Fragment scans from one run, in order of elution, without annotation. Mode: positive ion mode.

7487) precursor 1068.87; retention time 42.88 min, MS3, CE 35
mz 436.1820 abund 15
mz 654.8889 abund 19
mz 748.6290 abund 35
mz 777.6716 abund 9
mz 786.5978 abund 7
mz 792.6564 abund 36
mz 859.3197 abund 46
mz 862.7319 abund 23
mz 880.6277 abund 30
mz 892.5737 abund 19
mz 894.7950 abund 12
mz 921.1403 abund 26
mz 929.9033 abund 34
mz 930.7189 abund 23
mz 945.8492 abund 26
mz 965.9431 abund 100
mz 968.5894 abund 20
mz 984.7244 abund 21
mz 985.5551 abund 64
mz 990.0258 abund 49
mz 996.0579 abund 55
mz 1013.4415 abund 34
mz 1015.5562 abund 10
mz 1022.6520 abund 22
mz 1030.6484 abund 18
mz 1031.3973 abund 19
mz 1034.8420 abund 30
mz 1055.2943 abund 72

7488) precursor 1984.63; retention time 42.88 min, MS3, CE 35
mz 1361.4797 abund 4
mz 1780.7122 abund 4
mz 1856.8054 abund 4
mz 1869.4753 abund 3
mz 1878.0698 abund 27
mz 1880.8484 abund 9
mz 1893.8569 abund 3
mz 1894.5562 abund 10
mz 1909.8547 abund 7
mz 1911.9849 abund 5
mz 1917.5559 abund 3
mz 1932.3745 abund 5
mz 1940.4585 abund 18
mz 1943.8879 abund 89
mz 1945.7422 abund 11
mz 1946.6487 abund 9
mz 1953.7258 abund 4
mz 1962.8523 abund 6
mz 1968.4797 abund 8
mz 1971.5388 abund 7
mz 1973.5813 abund 16
mz 1975.3879 abund 100
mz 1976.2739 abund 8
mz 1979.4646 abund 21
mz 1981.2761 abund 6
mz 1982.1294 abund 7

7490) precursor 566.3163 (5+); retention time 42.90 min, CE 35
mz 376.5089 abund 16
mz 377.4422 abund 8
mz 412.0720 abund 7
mz 425.9028 abund 13
mz 495.6185 abund 20
mz 529.4839 abund 14
mz 597.1164 abund 13
mz 606.2944 abund 18
mz 640.9636 abund 8
mz 642.7181 abund 11
mz 643.7092 abund 13
mz 644.4975 abund 6
mz 660.5202 abund 100
mz 674.0013 abund 13
mz 687.1650 abund 18
mz 693.3835 abund 29
mz 694.0995 abund 10
mz 729.9848 abund 9
mz 731.5873 abund 8
mz 732.2288 abund 11
mz 770.6799 abund 7
mz 774.7490 abund 8
mz 827.2342 abund 8
mz 908.8414 abund 22
mz 965.3170 abund 12
mz 966.2988 abund 6
mz 1957.1188 abund 16
mz 1991.8254 abund 8

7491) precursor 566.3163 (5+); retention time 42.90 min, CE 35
mz 309.8748 abund 11
mz 376.5505 abund 25
mz 377.4504 abund 11
mz 425.9400 abund 15
mz 495.7824 abund 22
mz 529.4039 abund 20
mz 596.9627 abund 15
mz 606.4611 abund 27
mz 628.2026 abund 10
mz 641.0381 abund 22
mz 642.6955 abund 22
mz 643.7273 abund 21
mz 660.3513 abund 100
mz 661.0390 abund 56
mz 673.9095 abund 18
mz 687.0790 abund 20
mz 693.3023 abund 51
mz 694.0726 abund 13
mz 729.8284 abund 17
mz 731.4337 abund 18
mz 732.0806 abund 13
mz 909.2546 abund 15
mz 965.1863 abund 11
mz 1905.1024 abund 11
mz 1919.6096 abund 24
mz 1925.6937 abund 18
mz 1932.2830 abund 14
mz 1981.1029 abund 10

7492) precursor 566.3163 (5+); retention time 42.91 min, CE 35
mz 361.3745 abund 7
mz 376.5356 abund 13
mz 377.4145 abund 6
mz 425.8635 abund 8
mz 495.6743 abund 16
mz 529.5086 abund 8
mz 597.1978 abund 8
mz 606.2931 abund 12
mz 634.6385 abund 5
mz 641.0822 abund 12
mz 642.6121 abund 10
mz 643.6802 abund 11
mz 654.5676 abund 7
mz 660.5139 abund 100
mz 687.0945 abund 20
mz 692.6555 abund 7
mz 693.5607 abund 27
mz 729.8023 abund 10
mz 731.7890 abund 18
mz 774.6856 abund 8
mz 908.8161 abund 16
mz 909.7060 abund 6
mz 965.3465 abund 7
mz 1907.3236 abund 5
mz 1943.5042 abund 39
mz 1967.0817 abund 9
mz 1989.5999 abund 5
mz 1994.1761 abund 11

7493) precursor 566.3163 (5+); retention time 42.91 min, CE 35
mz 361.4600 abund 6
mz 376.4828 abund 11
mz 411.8609 abund 6
mz 425.9639 abund 13
mz 495.5678 abund 15
mz 529.5579 abund 14
mz 597.1397 abund 10
mz 606.3360 abund 15
mz 641.3752 abund 19
mz 642.6592 abund 11
mz 643.5043 abund 10
mz 644.2485 abund 13
mz 660.4207 abund 100
mz 661.2643 abund 18
mz 673.7144 abund 10
mz 677.5011 abund 6
mz 687.2587 abund 13
mz 693.5056 abund 44
mz 731.8177 abund 21
mz 774.7236 abund 7
mz 908.5717 abund 6
mz 909.4966 abund 12
mz 965.3741 abund 8
mz 1913.9407 abund 7
mz 1943.6423 abund 8
mz 1949.8420 abund 33
mz 1993.8383 abund 25
mz 1999.7198 abund 12

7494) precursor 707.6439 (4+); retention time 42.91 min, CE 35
mz 529.5190 abund 4
mz 673.7872 abund 4
mz 693.3857 abund 100
mz 694.0292 abund 34
mz 738.0502 abund 4
mz 751.4497 abund 22
mz 752.4696 abund 8
mz 817.4100 abund 4
mz 854.4099 abund 18
mz 855.1500 abund 4
mz 857.3339 abund 6
mz 860.2196 abund 12
mz 894.7673 abund 4
mz 897.7854 abund 4
mz 908.5067 abund 6
mz 909.4355 abund 3
mz 965.4147 abund 3
mz 1039.4015 abund 5
mz 1925.2123 abund 3
mz 1926.9364 abund 4
mz 1999.0983 abund 8

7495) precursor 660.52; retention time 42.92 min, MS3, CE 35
mz 221.0785 abund 9
mz 260.4272 abund 15
mz 377.2927 abund 46
mz 386.1159 abund 16
mz 401.3182 abund 26
mz 402.8288 abund 14
mz 416.4084 abund 17
mz 441.6788 abund 19
mz 469.9894 abund 33
mz 483.8842 abund 25
mz 484.8550 abund 16
mz 507.1855 abund 17
mz 511.6707 abund 18
mz 526.7328 abund 63
mz 527.4669 abund 18
mz 529.3618 abund 100
mz 530.4767 abund 30
mz 540.4357 abund 23
mz 542.4117 abund 11
mz 574.0018 abund 65
mz 579.5828 abund 14
mz 591.5235 abund 19
mz 596.0240 abund 24
mz 604.7944 abund 32
mz 605.8963 abund 24
mz 642.5793 abund 61
mz 643.9152 abund 75
mz 648.7736 abund 58

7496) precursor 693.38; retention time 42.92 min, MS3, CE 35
mz 243.1532 abund 27
mz 353.2346 abund 5
mz 395.2071 abund 6
mz 416.3726 abund 8
mz 418.4944 abund 16
mz 443.9703 abund 33
mz 470.3665 abund 18
mz 471.5600 abund 10
mz 488.3646 abund 14
mz 501.6335 abund 9
mz 519.7007 abund 16
mz 529.5917 abund 9
mz 530.6470 abund 8
mz 531.8032 abund 19
mz 540.2120 abund 5
mz 546.9013 abund 21
mz 588.5471 abund 11
mz 589.3444 abund 8
mz 604.9984 abund 10
mz 606.8951 abund 63
mz 607.5031 abund 34
mz 621.5854 abund 20
mz 633.1389 abund 11
mz 643.3520 abund 31
mz 654.6510 abund 38
mz 660.5997 abund 100
mz 661.3250 abund 17
mz 681.8659 abund 97

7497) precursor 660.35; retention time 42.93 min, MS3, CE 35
mz 239.9608 abund 18
mz 402.4252 abund 26
mz 416.4858 abund 33
mz 427.3967 abund 19
mz 441.5996 abund 39
mz 450.4922 abund 31
mz 470.3411 abund 74
mz 478.4377 abund 25
mz 484.0374 abund 37
mz 488.5065 abund 24
mz 490.3949 abund 29
mz 498.4601 abund 36
mz 507.5932 abund 39
mz 526.7291 abund 59
mz 529.5023 abund 100
mz 530.6406 abund 19
mz 531.6199 abund 22
mz 540.3694 abund 59
mz 556.4457 abund 23
mz 574.3052 abund 95
mz 597.1777 abund 34
mz 601.6081 abund 21
mz 605.1756 abund 56
mz 612.4846 abund 33
mz 633.6088 abund 31
mz 642.6525 abund 52
mz 644.2780 abund 60
mz 648.7258 abund 52

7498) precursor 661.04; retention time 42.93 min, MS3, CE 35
mz 261.2061 abund 35
mz 322.9240 abund 16
mz 360.4966 abund 59
mz 365.4394 abund 32
mz 377.1671 abund 48
mz 399.6154 abund 27
mz 402.3482 abund 16
mz 451.0227 abund 86
mz 452.3744 abund 16
mz 470.6212 abund 100
mz 507.4733 abund 30
mz 511.5500 abund 21
mz 526.1937 abund 29
mz 529.6735 abund 57
mz 531.0424 abund 36
mz 564.3735 abund 18
mz 574.8773 abund 20
mz 591.8840 abund 59
mz 596.9462 abund 54
mz 604.8942 abund 92
mz 609.5253 abund 70
mz 616.4739 abund 54
mz 633.4843 abund 22
mz 640.6006 abund 18
mz 642.8091 abund 58
mz 645.3984 abund 46
mz 647.1236 abund 23
mz 650.8345 abund 43

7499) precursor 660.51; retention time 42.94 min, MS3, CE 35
mz 240.1450 abund 22
mz 338.7677 abund 26
mz 360.2433 abund 23
mz 377.5680 abund 30
mz 385.9719 abund 50
mz 401.3901 abund 23
mz 416.5192 abund 21
mz 441.3356 abund 33
mz 470.2792 abund 100
mz 511.6980 abund 27
mz 517.7441 abund 31
mz 526.6899 abund 91
mz 529.5016 abund 60
mz 532.3212 abund 60
mz 541.0659 abund 42
mz 544.4301 abund 26
mz 573.9873 abund 61
mz 582.0829 abund 39
mz 588.5157 abund 23
mz 591.2576 abund 99
mz 595.9450 abund 22
mz 605.0538 abund 72
mz 613.9538 abund 25
mz 617.0740 abund 41
mz 617.8587 abund 24
mz 625.6019 abund 96
mz 628.2220 abund 43
mz 642.6806 abund 73

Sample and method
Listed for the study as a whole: food metagenome, blank sample
Acquired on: LTQ-FT (Thermo Fisher Scientific)
This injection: food: Liquid milk; organism: food metagenome
Title: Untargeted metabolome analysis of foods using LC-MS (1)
